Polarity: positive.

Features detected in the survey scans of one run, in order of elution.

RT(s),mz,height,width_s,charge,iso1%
819,223.986,4.3e1,5,-,-
819,747.554,3.6e1,12,-,-
819,425.208,3.3e1,14,-,-
820,403.221,6.4e1,6,-,-
820,141.980,5.9e1,21,-,-
820,425.200,3.2e1,5,-,-
820,104.503,5.6e1,133,-,-
821,791.569,3.3e1,9,-,-
821,639.269,6.2e1,7,1,44
821,223.982,4.8e1,2,-,-
821,512.398,4.4e1,10,-,-
821,468.380,4.3e1,4,-,-
821,422.364,3.7e1,4,-,-
822,570.444,5.6e1,10,-,-
822,141.919,4.2e1,9,-,-
822,498.397,3.7e1,7,-,-
823,436.379,3.8e1,8,-,-
823,151.948,7.7e1,59,1,20
823,572.437,4.6e1,18,-,-
824,482.390,5.4e1,4,-,-
824,140.991,4.9e1,4,-,-
825,528.401,5.8e1,13,-,-
825,410.356,5.1e1,5,-,-
825,703.529,4.1e1,8,-,-
826,528.408,5.8e1,6,-,-
826,366.342,7.3e1,6,-,-
826,454.367,4.9e1,7,-,-
826,878.627,4.2e1,23,-,-
826,190.978,3.4e1,12,-,-
828,141.983,5.5e1,6,-,-
828,223.983,4.1e1,7,-,-
828,485.373,3.7e1,11,-,-
828,154.967,3.3e1,17,-,-
828,834.600,6.8e1,31,-,-
828,143.958,6.0e1,22,-,-
829,410.350,6.2e1,10,-,-
829,408.359,3.3e1,4,-,-
829,658.493,1.0e2,3,-,-
829,448.374,3.4e1,3,-,-
830,141.979,6.2e1,3,-,-
830,424.367,5.8e1,8,-,-
831,747.543,3.7e1,3,-,-
831,436.378,3.5e1,8,-,-
831,835.605,3.4e1,15,-,-
831,141.920,4.3e1,35,-,-
832,182.956,8.7e1,33,-,-
832,790.569,7.9e1,8,-,-
832,527.422,3.5e1,10,-,-
832,223.985,5.7e1,15,-,-
832,396.325,4.3e1,6,-,-
832,335.272,4.3e1,4,-,-
833,571.455,5.2e1,5,-,-
833,512.404,5.1e1,13,-,-
833,141.981,4.8e1,7,-,-
833,174.956,3.4e1,10,-,-
833,498.390,5.0e1,27,-,-
833,422.367,3.9e1,6,-,-
834,746.550,1.0e2,42,-,-
834,528.402,6.0e1,6,-,-
834,615.474,5.2e1,8,-,-
834,180.951,4.3e1,10,-,-
834,121.957,4.1e1,35,-,-
835,790.576,7.4e1,41,1,45
835,165.986,3.8e1,12,-,-
835,396.335,3.2e1,7,-,-
835,571.447,4.4e1,6,-,-
835,600.464,3.9e1,6,-,-
835,436.387,3.5e1,3,-,-
836,440.350,6.7e1,25,-,-
836,747.552,5.2e1,3,-,-
836,408.345,3.9e1,5,-,-
836,421.336,3.9e1,3,-,-
836,443.323,3.3e1,8,-,-
836,485.378,3.2e1,4,-,-
837,423.330,3.6e1,5,-,-
837,702.527,1.1e2,18,1,55
837,335.265,3.9e1,7,-,-
837,100.010,3.2e1,7,-,-
838,702.524,1.1e2,23,1,56
838,468.382,5.3e1,7,-,-
838,436.379,3.6e1,4,-,-
838,707.489,3.1e1,15,-,-
838,396.326,4.2e1,5,-,-
838,464.417,3.4e1,9,-,-
838,380.316,3.4e1,15,-,-
839,223.982,4.8e1,10,-,-
840,584.464,4.6e1,10,-,-
840,540.439,4.5e1,6,-,-
841,452.396,6.3e1,12,-,-
841,440.351,5.3e1,4,-,-
841,527.426,4.8e1,8,-,-
841,451.396,3.4e1,6,-,-
841,424.362,6.3e1,5,-,-
841,422.365,4.0e1,7,-,-
841,156.991,3.2e1,9,-,-
842,615.478,5.8e1,9,-,-
842,462.391,3.4e1,8,-,-
842,335.271,3.4e1,4,-,-
842,658.498,1.4e2,40,1,41
842,186.975,6.2e1,11,-,-
843,424.369,6.5e1,6,-,-
843,628.491,3.5e1,10,-,-
843,484.374,7.3e1,20,1,42
843,421.340,3.9e1,10,-,-
843,616.458,3.3e1,8,-,-
844,570.449,1.4e2,76,1,36
844,464.409,4.3e1,7,-,-
844,878.630,3.3e1,7,-,-
845,614.473,1.5e2,30,-,-
845,154.968,3.4e1,5,-,-
845,141.980,6.3e1,3,-,-
845,453.403,3.5e1,7,-,-
846,151.950,7.2e1,10,-,-
846,440.356,6.1e1,4,-,-
846,408.355,5.5e1,21,-,-
846,143.959,7.1e1,4,-,-
846,440.346,4.8e1,4,-,-
846,529.427,3.9e1,4,-,-
846,542.423,3.6e1,6,-,-
846,401.278,3.1e1,15,-,-
847,139.922,4.2e1,43,-,-
847,527.417,5.0e1,6,-,-
848,571.453,6.0e1,17,-,-
848,747.551,3.9e1,9,-,-
848,426.394,3.8e1,5,1,46
848,615.470,6.5e1,8,-,-
848,584.455,3.2e1,6,-,-
849,100.010,3.5e1,15,-,-
849,421.347,4.0e1,4,-,-
849,394.333,3.7e1,6,-,-
849,158.964,3.4e1,6,-,-
849,145.954,3.4e1,8,-,-
850,529.419,5.1e1,6,-,-
850,396.322,3.3e1,5,-,-
850,468.376,5.0e1,5,-,-
850,464.418,4.5e1,4,-,-
850,190.977,3.9e1,26,-,-
850,379.292,3.8e1,7,-,-
850,600.458,3.2e1,5,-,-
851,356.379,6.4e1,7,-,-
851,440.351,6.4e1,4,-,-
851,165.984,3.3e1,7,-,-
851,184.985,1.0e2,5,-,-
851,377.313,4.8e1,8,-,-
851,335.271,3.6e1,5,-,-
851,180.954,3.6e1,10,-,-
852,466.415,4.9e1,4,-,-
852,411.351,3.2e1,10,-,-
852,438.382,9.0e1,27,-,-
852,186.976,6.7e1,5,-,-
852,421.343,5.0e1,6,-,-
852,465.396,5.0e1,16,-,-
852,703.527,4.9e1,9,-,-
852,512.407,3.9e1,5,-,-
853,496.417,5.8e1,13,-,-
853,527.426,5.5e1,7,-,-
853,243.879,4.6e1,9,-,-
853,475.399,4.4e1,4,-,-
853,377.320,3.5e1,4,-,-
854,340.347,4.7e1,3,-,-
854,462.399,4.4e1,11,-,-
854,436.385,3.8e1,8,-,-
855,659.499,5.9e1,10,-,-
855,678.239,4.7e1,11,-,-
855,401.279,3.6e1,4,-,-
855,661.218,1.0e2,10,1,53
855,423.351,4.3e1,5,-,-
855,513.407,3.3e1,6,-,-
856,112.515,5.2e1,55,-,-
856,396.332,4.2e1,4,-,-
856,284.903,3.7e1,16,-,-
856,484.378,7.7e1,20,-,-
856,366.311,5.3e1,9,-,-
856,540.436,4.9e1,12,-,-
856,121.957,4.1e1,20,-,-
856,586.461,3.9e1,3,-,-
856,477.407,3.5e1,4,-,-
857,438.376,1.0e2,3,-,-
857,492.440,3.2e1,3,-,-
857,452.395,1.0e2,14,-,-
857,464.414,5.2e1,4,-,-
857,584.463,5.0e1,8,-,-
857,476.407,4.1e1,12,-,-
857,145.954,3.7e1,7,-,-
857,530.453,3.6e1,6,-,-
857,834.602,3.2e1,12,-,-
858,421.338,5.5e1,16,-,-
858,478.417,3.6e1,7,-,-
858,158.966,3.2e1,5,-,-
858,149.951,1.3e2,155,-,-
858,410.348,6.3e1,16,-,-
859,482.398,1.3e2,45,-,-
859,182.956,9.2e1,22,-,-
859,746.547,6.3e1,12,-,-
859,747.564,3.5e1,12,-,-
859,422.359,4.4e1,5,-,-
859,180.950,3.8e1,12,-,-
859,380.320,3.2e1,9,-,-
860,141.923,4.7e1,4,-,-
860,542.422,4.7e1,13,-,-
860,379.299,3.7e1,6,-,-
860,528.407,7.5e1,20,-,-
860,424.363,6.1e1,19,-,-
860,479.426,5.1e1,5,-,-
860,453.398,4.6e1,14,-,-
860,426.399,4.2e1,8,-,-
861,452.402,9.8e1,7,-,-
861,243.877,3.9e1,3,-,-
861,573.464,3.2e1,4,-,-
862,440.359,7.1e1,7,-,-
862,223.986,5.2e1,5,-,-
862,463.402,3.4e1,3,-,-
862,464.408,5.4e1,5,-,-
862,141.920,3.9e1,17,-,-
862,517.425,3.1e1,4,-,-
863,366.317,4.5e1,6,-,-
863,436.368,4.2e1,4,-,-
863,548.498,3.9e1,6,-,-
863,480.447,3.4e1,5,-,-
863,498.386,5.2e1,19,-,-
863,401.283,3.8e1,6,-,-
863,149.019,3.4e1,4,-,-
864,615.474,5.2e1,4,-,-
864,439.380,4.1e1,4,-,-
864,462.395,3.6e1,3,-,-
864,466.415,6.9e1,9,-,-
864,512.409,5.1e1,4,-,-
864,480.435,4.4e1,8,-,-
864,703.529,3.5e1,14,-,-
865,526.422,1.3e2,70,-,-
865,182.958,9.0e1,5,-,-
865,151.948,8.1e1,56,-,-
865,396.331,4.5e1,4,-,-
865,556.442,4.5e1,6,-,-
865,423.333,4.4e1,4,-,-
865,149.022,3.5e1,4,-,-
865,411.355,3.2e1,5,-,-
865,484.372,7.8e1,9,-,-
865,410.343,6.7e1,13,-,-
865,487.359,5.9e1,15,-,-
865,571.460,5.3e1,9,-,-
865,453.408,4.8e1,8,-,-
865,445.321,4.5e1,3,-,-
865,468.373,3.8e1,3,-,-
866,427.378,4.7e1,11,-,-
866,284.908,3.2e1,6,-,-
866,536.504,3.2e1,3,-,-
866,540.430,4.8e1,13,-,-
866,409.351,3.4e1,10,-,-
867,401.278,4.5e1,3,-,-
867,452.399,1.1e2,31,-,-
867,475.392,4.9e1,12,-,-
867,423.343,4.1e1,4,-,-
867,467.428,4.1e1,10,-,-
867,394.339,3.4e1,12,-,-
867,454.431,3.4e1,4,-,-
868,464.411,6.5e1,4,-,-
868,476.415,4.7e1,6,-,-
868,366.315,4.6e1,8,-,-
868,422.364,3.8e1,11,-,-
868,506.449,3.7e1,5,-,-
868,618.565,3.2e1,5,-,-
868,335.271,4.7e1,8,-,-
868,411.350,3.9e1,9,-,-
868,145.952,3.5e1,10,-,-
868,428.401,3.2e1,9,-,-
868,575.413,3.2e1,5,-,-
869,186.977,6.4e1,19,-,-
869,408.353,5.7e1,21,-,-
869,380.322,4.0e1,4,-,-
870,421.345,6.0e1,25,-,-
870,672.509,3.3e1,3,-,-
870,438.383,9.4e1,21,-,-
870,476.408,7.0e1,12,-,-
870,141.981,6.6e1,31,-,-
870,443.333,5.4e1,5,-,-
870,659.496,4.8e1,8,-,-
870,426.398,3.7e1,3,-,-
871,614.478,1.1e2,9,-,-
871,485.380,4.5e1,7,-,-
871,479.424,3.9e1,4,-,-
871,564.522,3.4e1,5,-,-
871,440.354,8.1e1,9,-,-
871,396.325,5.5e1,6,-,-
871,572.437,5.3e1,7,-,-
871,453.398,4.7e1,7,-,-
871,377.315,4.2e1,13,-,-
871,447.351,3.3e1,7,-,-
872,464.415,5.7e1,4,-,-
872,576.524,4.1e1,4,-,-
872,505.437,4.1e1,3,-,-
872,149.019,3.7e1,8,-,-
872,532.459,3.6e1,5,-,-
872,379.302,3.5e1,5,-,-
872,510.412,3.2e1,6,-,-
872,615.479,5.0e1,10,-,-
873,527.423,6.0e1,4,-,-
873,517.432,4.3e1,9,-,-
873,655.260,3.9e1,7,1,33
873,473.385,3.6e1,4,-,-
873,503.416,3.3e1,5,-,-
873,481.438,3.7e1,7,-,-
873,511.388,3.4e1,4,-,-
873,440.419,3.3e1,9,-,-
874,566.547,3.5e1,8,-,-
874,584.468,5.3e1,6,-,-
874,439.386,3.9e1,4,-,-
874,494.445,3.6e1,7,-,-
874,510.486,3.1e1,9,-,-
875,658.502,1.0e2,25,-,-
875,746.541,5.3e1,6,-,-
875,491.420,3.6e1,5,-,-
875,578.544,4.2e1,4,-,-
875,542.435,4.0e1,3,-,-
875,516.434,3.4e1,6,-,-
876,476.414,6.1e1,7,-,-
876,571.454,5.1e1,12,-,-
876,449.369,3.8e1,9,-,-
876,149.021,3.7e1,6,-,-
876,659.516,3.6e1,4,-,-
876,464.410,7.2e1,7,-,-
876,335.267,5.2e1,9,-,-
876,443.324,4.4e1,8,-,-
876,550.520,4.4e1,5,-,-
876,369.177,3.6e1,6,-,-
876,558.475,3.2e1,4,-,-
876,121.955,3.2e1,4,-,-
876,524.494,3.2e1,7,-,-
876,442.421,3.1e1,9,-,-
877,482.410,9.3e1,3,-,-
877,410.348,7.5e1,6,-,-
877,580.552,4.7e1,4,-,-
877,674.465,4.7e1,7,-,-
877,462.392,3.9e1,8,-,-
877,377.315,3.4e1,9,-,-
877,533.469,3.2e1,7,-,-
878,427.377,7.8e1,6,-,-
878,424.363,6.0e1,10,-,-
878,556.440,5.3e1,9,-,-
878,467.423,4.9e1,11,-,-
878,463.395,4.7e1,4,-,-
878,174.956,4.4e1,14,-,-
878,527.429,5.1e1,10,-,-
878,396.326,4.2e1,5,-,-
878,564.534,3.9e1,10,-,-
878,495.445,3.3e1,5,-,-
879,479.429,4.5e1,6,-,-
879,284.909,4.4e1,7,-,-
879,451.388,4.1e1,11,-,-
879,560.491,3.9e1,6,-,-
879,478.427,8.5e1,19,-,-
879,475.394,7.0e1,10,-,-
879,476.406,6.0e1,4,-,-
879,542.426,5.7e1,7,-,-
879,552.522,5.0e1,8,-,-
879,439.382,4.6e1,11,-,-
879,477.400,4.0e1,4,-,-
879,433.336,4.0e1,6,-,-
880,440.347,7.0e1,5,-,-
880,600.474,5.9e1,6,-,-
880,450.393,5.0e1,5,-,-
880,503.428,4.4e1,7,-,-
880,428.398,4.1e1,5,-,-
880,449.375,4.1e1,6,-,-
880,576.519,3.9e1,4,-,-
880,434.349,3.4e1,6,-,-
880,528.407,8.8e1,11,-,-
880,628.481,4.1e1,6,-,-
881,153.950,5.5e1,4,-,-
881,557.441,3.7e1,5,-,-
881,495.456,3.5e1,4,-,-
881,501.401,3.5e1,4,-,-
882,566.546,4.7e1,5,-,-
882,502.429,4.1e1,5,-,-
882,380.323,3.3e1,8,-,-
882,399.305,3.2e1,3,-,-
882,498.392,6.6e1,22,-,-
882,516.441,3.4e1,4,-,-
882,455.430,3.3e1,4,-,-
883,637.299,7.9e1,5,1,34
883,548.495,5.2e1,6,-,-
883,488.401,4.8e1,5,-,-
883,366.312,4.4e1,6,-,-
883,481.446,3.9e1,3,-,-
883,431.320,3.6e1,6,-,-
883,436.375,3.5e1,6,-,-
883,702.527,6.6e1,6,-,-
883,450.395,5.0e1,5,-,-
883,499.385,3.8e1,7,-,-
883,434.356,3.6e1,9,-,-
883,425.365,3.3e1,5,-,-
884,256.258,1.4e2,14,1,22
884,445.325,5.9e1,5,-,-
884,379.300,4.0e1,12,-,-
884,480.438,8.3e1,6,-,-
884,477.405,5.8e1,7,-,-
884,408.355,5.3e1,10,-,-
884,474.393,4.3e1,6,-,-
884,522.470,4.2e1,7,-,-
884,602.549,3.6e1,9,-,-
